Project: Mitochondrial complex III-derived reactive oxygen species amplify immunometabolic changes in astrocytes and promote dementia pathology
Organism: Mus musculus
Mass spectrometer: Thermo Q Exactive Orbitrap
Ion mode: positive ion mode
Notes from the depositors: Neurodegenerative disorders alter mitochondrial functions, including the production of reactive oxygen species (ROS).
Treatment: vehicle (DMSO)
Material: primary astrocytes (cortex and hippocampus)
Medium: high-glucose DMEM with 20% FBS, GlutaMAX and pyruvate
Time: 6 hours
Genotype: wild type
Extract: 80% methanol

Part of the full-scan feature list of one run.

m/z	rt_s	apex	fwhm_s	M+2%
251.185	125	5.2e5	12	-
426.357	128	1.1e6	23	-
544.339	129	8.7e5	21	-
523.358	129	5.2e5	23	-
400.341	130	1.1e6	21	4
520.333	130	4.9e5	17	-
83.060	133	6.2e6	20	-
522.355	133	1.8e6	22	-
398.326	133	8.8e5	21	-
476.306	133	5.2e5	13	-
432.280	134	4.5e5	14	-
496.339	135	3.3e6	22	5
388.253	138	4.6e5	11	-
494.323	139	7.4e5	22	-
344.227	139	4.6e5	11	-
83.060	141	6.0e6	19	-
81.045	142	1.5e6	73	-
300.201	144	4.7e5	11	-
239.148	150	4.8e5	9	-
100.076	153	5.2e5	13	-
83.060	155	5.5e6	6	-
114.091	158	1.5e6	231	-
195.122	159	1.3e6	9	-
244.190	173	1.2e6	6	-
226.180	173	7.9e5	6	-
151.096	174	1.0e6	5	-
247.166	177	1.5e6	10	-
124.087	177	1.3e6	73	-
83.060	178	5.1e6	29	-
165.051	179	2.9e6	42	-
79.021	181	1.7e6	4	-
79.021	190	5.1e7	9	6
98.071	190	9.3e5	68	-
79.021	192	6.6e7	11	-
202.038	192	6.3e5	22	15
124.058	192	4.5e5	5	-
157.035	193	6.4e5	16	8
120.048	195	4.3e6	25	5
80.020	196	6.4e5	13	-
79.021	197	7.3e7	9	5
80.024	197	1.8e6	23	5
163.133	198	2.2e6	23	-
124.087	200	6.9e5	14	-
79.021	202	6.3e7	8	-
123.055	204	1.5e7	22	-
83.060	205	3.7e6	12	-
124.087	207	7.8e5	8	-
79.021	210	4.2e7	14	-
83.060	215	4.2e6	10	-
83.060	223	4.3e6	12	-
79.021	228	1.1e7	20	-
170.081	233	6.1e5	5	-
123.055	237	8.2e5	18	-
83.060	240	4.4e6	9	-
170.081	251	5.6e6	20	1
152.070	251	5.2e5	16	-
83.060	252	4.7e6	34	-
81.045	258	1.6e6	92	-
144.982	261	5.9e5	15	45
79.021	265	3.5e6	15	-
355.063	266	1.2e6	18	4
81.045	269	1.5e6	171	-
79.021	271	2.6e6	5	-
246.169	274	2.3e6	26	1
83.060	275	4.2e6	8	-
79.021	279	2.3e6	5	-
130.159	286	5.1e6	24	-
247.166	286	7.6e5	192	-
124.087	288	9.0e5	209	-
79.021	289	2.3e6	69	-
83.060	292	4.2e6	8	-
232.154	309	3.7e6	17	1
83.060	316	4.1e6	14	-
134.117	322	5.2e5	16	-
83.060	326	4.0e6	5	-
83.060	330	4.0e6	9	-
83.060	338	3.9e6	8	-
98.071	338	1.2e6	150	-
210.133	339	1.4e6	16	-
170.117	341	5.2e5	12	-
114.066	344	2.8e7	14	-
83.060	344	3.8e6	9	-
227.125	344	2.0e6	10	-
172.119	344	1.3e6	18	-
136.048	344	1.1e6	14	-
165.051	346	9.6e6	64	-
146.117	355	1.3e6	22	-
218.138	359	1.0e7	15	1
83.060	359	4.3e6	15	-
247.003	360	4.4e5	105	-
158.117	361	3.4e6	14	-
83.060	364	3.9e6	24	-
98.071	364	1.2e6	61	-
189.073	370	1.9e6	14	-
165.051	373	1.1e7	22	-
137.046	379	3.0e6	17	-
159.028	381	1.1e6	14	-
184.056	384	8.9e5	18	-
225.083	384	5.9e5	17	14
144.102	396	1.2e6	10	-
311.084	397	4.4e5	18	-
121.084	398	1.7e6	6	-
262.164	398	1.3e6	14	-
83.060	402	4.4e6	7	-
207.112	402	1.4e6	12	-
118.065	402	8.1e5	12	8
518.213	402	7.3e5	9	14
124.024	402	6.4e5	89	-
166.086	403	9.6e7	13	-
120.081	403	2.5e7	12	-
289.103	403	1.9e6	16	12
190.086	403	5.7e5	13	-
144.081	403	5.6e5	11	-
103.054	403	5.4e5	7	-
394.160	403	5.0e5	11	13
413.155	403	4.9e5	11	13
149.060	403	4.4e5	12	-
165.051	407	1.4e7	24	-
98.071	407	1.2e6	21	-
83.060	409	4.3e6	19	-
132.096	413	6.1e5	15	-
204.123	415	7.1e7	15	1
86.096	415	1.0e7	6	-
106.086	415	1.6e6	13	-
79.021	415	7.3e5	15	-
173.128	417	2.4e6	12	-
132.102	418	1.3e8	15	-
86.096	418	1.1e7	7	-
255.118	418	3.2e6	17	14
416.259	418	9.2e5	10	12
326.192	418	6.3e5	12	12
130.086	418	6.1e5	17	21
133.099	418	4.5e5	12	-
345.186	419	1.1e6	11	19
133.105	424	4.4e6	6	-
118.081	425	4.6e5	9	-
118.086	428	7.7e7	15	-
165.051	428	1.8e7	32	-
176.139	428	8.5e6	13	-
140.068	428	1.0e6	13	-
79.021	428	7.1e5	72	-
220.118	429	4.9e6	15	1
98.071	429	1.0e6	12	-
242.099	430	9.3e5	20	-
315.166	433	5.0e5	10	-
86.096	436	1.1e7	15	-
248.149	437	2.0e6	15	-
132.102	439	1.1e8	15	-
133.105	439	7.8e6	15	1
198.087	439	5.0e6	11	1
345.186	439	8.0e5	13	16
416.260	439	7.8e5	10	12
114.091	440	9.4e5	71	-
277.100	440	8.4e5	39	-
87.100	440	5.6e5	15	-
326.192	440	5.1e5	12	11
98.071	442	1.1e6	98	-
162.076	445	4.9e5	12	-
165.051	446	1.8e7	7	-
81.045	449	1.1e6	95	-
205.055	449	5.6e5	13	14
165.051	460	1.9e7	16	-
83.060	460	3.7e6	29	-
205.097	461	8.9e6	15	1
188.070	461	4.2e6	15	1
150.058	465	2.4e7	13	5
133.032	465	3.3e6	13	4
151.061	465	1.3e6	14	5
204.134	465	9.5e5	15	-
104.053	465	8.5e5	13	4
232.048	466	1.3e6	14	15
254.030	466	5.5e5	16	16
141.066	467	4.9e5	13	-
83.060	477	3.5e6	25	-
236.038	480	8.5e5	16	14
104.070	480	7.6e5	72	-
203.139	480	6.3e5	12	-
207.078	484	1.1e6	225	-
72.081	494	2.4e6	6	-
165.051	495	2.1e7	32	-
317.155	496	4.4e5	12	16
118.086	497	5.9e7	14	-
241.103	497	2.3e6	15	14
159.113	497	5.7e5	14	-
119.089	498	3.4e6	14	-
263.085	498	8.4e5	17	-
79.021	498	4.8e5	24	-
72.081	501	2.6e6	9	-
170.092	501	2.5e6	16	-
116.071	502	3.2e7	14	-
117.074	502	1.9e6	14	11
239.087	503	8.3e5	12	15
165.051	507	2.2e7	15	-
104.107	508	9.0e6	5	-
183.061	510	1.4e6	239	2
83.060	511	3.0e6	6	-
206.077	512	1.0e7	234	-
208.075	512	1.5e6	232	-
229.154	512	4.5e5	15	-
265.051	512	4.3e5	59	29
